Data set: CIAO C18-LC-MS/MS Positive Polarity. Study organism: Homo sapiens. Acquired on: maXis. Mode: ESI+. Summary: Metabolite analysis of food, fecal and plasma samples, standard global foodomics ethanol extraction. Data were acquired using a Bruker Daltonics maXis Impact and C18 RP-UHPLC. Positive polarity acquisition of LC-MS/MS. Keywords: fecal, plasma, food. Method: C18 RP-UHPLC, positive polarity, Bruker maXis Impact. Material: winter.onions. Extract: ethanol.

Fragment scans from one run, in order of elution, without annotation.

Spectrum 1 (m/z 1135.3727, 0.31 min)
"mz","Relative"
"309.097","55"
"308.099","133"
"307.096","999"
"218.085","89"
"217.082","890"
"178.053","115"
"130.050","96"

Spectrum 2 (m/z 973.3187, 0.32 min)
"mz","Relative"
"309.105","63"
"308.099","114"
"307.096","779"
"218.086","104"
"217.082","999"
"178.053","124"
"130.050","117"
"88.040","32"

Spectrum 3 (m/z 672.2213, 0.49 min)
"mz","Relative"
"396.127","71"
"395.131","159"
"394.128","995"
"331.096","37"
"320.099","37"
"319.096","276"
"279.101","67"
"267.083","48"
"266.088","124"
"265.085","999"
"249.062","53"
"248.059","471"
"247.075","108"
"231.051","51"
"230.048","444"
"172.042","86"
"163.061","33"
"162.058","410"
"150.058","50"
"144.048","55"
"144.011","88"
"130.050","85"

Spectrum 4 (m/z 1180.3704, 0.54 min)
"mz","Relative"
"396.128","61"
"395.131","173"
"394.128","999"
"265.086","148"

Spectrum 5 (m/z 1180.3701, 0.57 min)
"mz","Relative"
"396.127","73"
"395.131","179"
"394.128","999"
"265.086","163"

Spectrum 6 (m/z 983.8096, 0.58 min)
"mz","Relative"
"396.128","74"
"395.131","182"
"394.128","999"
"319.096","55"
"266.088","31"
"265.085","243"
"248.059","57"
"230.048","39"
"162.059","37"

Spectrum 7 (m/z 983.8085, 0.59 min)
"mz","Relative"
"396.127","75"
"395.131","171"
"394.128","999"
"319.096","59"
"266.089","36"
"265.086","275"
"248.059","75"
"230.048","43"
"162.058","40"

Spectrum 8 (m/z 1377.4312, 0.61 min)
"mz","Relative"
"787.249","71"
"396.127","56"
"395.131","160"
"394.128","999"
"265.085","131"

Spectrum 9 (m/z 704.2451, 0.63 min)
"mz","Relative"
"396.138","55"
"395.132","222"
"394.127","996"
"377.110","51"
"331.099","33"
"319.096","217"
"311.126","94"
"267.084","33"
"266.088","160"
"265.085","999"
"249.061","49"
"248.059","430"
"247.075","104"
"231.049","58"
"230.048","456"
"182.082","55"
"172.041","76"
"163.065","49"
"162.059","526"
"144.046","45"
"144.014","109"
"130.049","135"

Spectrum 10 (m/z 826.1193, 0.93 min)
"mz","Relative"
"623.032","153"
"622.029","999"
"205.097","139"
"189.073","47"
"188.071","335"

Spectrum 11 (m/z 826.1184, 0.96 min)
"mz","Relative"
"623.031","154"
"622.029","999"
"261.144","53"
"205.097","134"
"189.074","49"
"188.071","339"

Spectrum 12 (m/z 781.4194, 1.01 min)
"mz","Relative"
"262.148","142"
"261.145","999"
"132.102","121"

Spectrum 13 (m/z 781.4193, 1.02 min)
"mz","Relative"
"262.149","136"
"261.144","999"
"244.119","34"
"132.102","132"

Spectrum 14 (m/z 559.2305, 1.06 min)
"mz","Relative"
"559.228","106"
"430.177","60"
"428.131","35"
"335.112","114"
"319.094","46"
"318.097","132"
"317.102","999"
"300.095","58"
"299.092","648"
"289.107","71"
"282.067","71"
"271.099","47"
"261.146","267"
"254.069","49"
"244.116","58"
"204.018","35"
"198.111","39"
"189.075","33"
"188.072","146"
"186.007","84"
"167.993","56"
"146.060","45"
"145.033","49"
"140.002","62"
"132.101","124"

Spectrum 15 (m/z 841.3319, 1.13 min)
"mz","Relative"
"293.097","53"
"292.105","106"
"291.101","999"
"274.075","36"
"262.148","102"
"261.145","707"
"244.119","32"
"162.059","268"
"145.032","156"
"132.101","91"

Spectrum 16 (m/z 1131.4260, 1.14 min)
"mz","Relative"
"293.099","53"
"292.103","139"
"291.101","999"
"262.147","84"
"261.145","498"
"162.059","91"

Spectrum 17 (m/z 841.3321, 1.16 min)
"mz","Relative"
"293.100","70"
"292.103","145"
"291.101","999"
"262.148","76"
"261.145","674"
"244.117","31"
"163.062","37"
"162.058","264"
"145.032","112"
"132.103","92"

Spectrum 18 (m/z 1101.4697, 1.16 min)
"mz","Relative"
"551.241","43"
"293.097","67"
"292.106","101"
"291.101","977"
"262.147","142"
"261.144","999"
"162.058","81"
"145.032","38"
"132.102","38"

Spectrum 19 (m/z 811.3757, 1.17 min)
"mz","Relative"
"292.104","51"
"291.101","408"
"262.147","135"
"261.145","999"
"162.058","110"
"145.031","36"
"132.102","80"

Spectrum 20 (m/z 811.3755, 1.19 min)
"mz","Relative"
"292.104","59"
"291.101","371"
"262.147","130"
"261.145","999"
"244.118","44"
"162.059","145"
"145.031","46"
"132.102","109"

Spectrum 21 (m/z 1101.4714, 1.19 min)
"mz","Relative"
"589.182","47"
"551.240","36"
"293.099","40"
"292.104","117"
"291.101","771"
"262.148","168"
"261.145","999"
"162.058","71"
"132.102","54"

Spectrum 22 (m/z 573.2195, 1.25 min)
"mz","Relative"
"315.093","95"
"314.094","55"
"313.083","914"
"296.057","54"
"295.073","90"
"291.105","48"
"284.133","144"
"283.127","999"
"265.119","97"
"261.142","134"
"244.116","123"
"238.100","73"
"184.041","195"
"170.045","68"
"167.016","106"
"162.058","75"
"154.085","158"
"152.032","397"
"145.034","73"
"132.102","50"

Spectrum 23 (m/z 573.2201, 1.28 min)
"mz","Relative"
"333.072","66"
"315.097","93"
"314.083","85"
"313.084","604"
"295.072","68"
"291.099","75"
"284.129","107"
"283.125","999"
"265.114","54"
"261.142","166"
"197.128","60"
"184.042","122"
"170.044","54"
"162.057","71"
"154.081","114"
"152.033","249"
"145.032","99"
"132.102","67"

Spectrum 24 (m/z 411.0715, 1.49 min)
"mz","Relative"
"331.039","38"
"291.105","195"
"274.070","53"
"273.095","34"
"228.063","82"
"192.017","38"
"174.970","158"
"162.058","497"
"147.030","64"
"146.036","138"
"145.031","999"
"144.004","53"
"130.052","117"
"117.036","35"
"116.981","52"
"116.052","64"
"113.042","61"
"84.046","85"

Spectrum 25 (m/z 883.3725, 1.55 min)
"mz","Relative"
"296.132","159"
"295.129","999"
"278.102","31"
"166.086","263"
"120.081","37"

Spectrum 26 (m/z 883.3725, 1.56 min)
"mz","Relative"
"296.132","157"
"295.129","999"
"278.103","36"
"167.090","30"
"166.086","278"
"120.081","40"

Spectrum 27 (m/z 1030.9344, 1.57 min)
"mz","Relative"
"296.132","152"
"295.129","999"
"166.086","136"

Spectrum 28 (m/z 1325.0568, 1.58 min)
"mz","Relative"
"590.254","35"
"589.250","106"
"296.132","168"
"295.129","999"
"166.086","61"

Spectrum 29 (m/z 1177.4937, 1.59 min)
"mz","Relative"
"589.251","38"
"296.133","161"
"295.129","999"
"166.086","102"

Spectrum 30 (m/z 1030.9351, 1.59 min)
"mz","Relative"
"296.133","165"
"295.129","999"
"166.086","149"
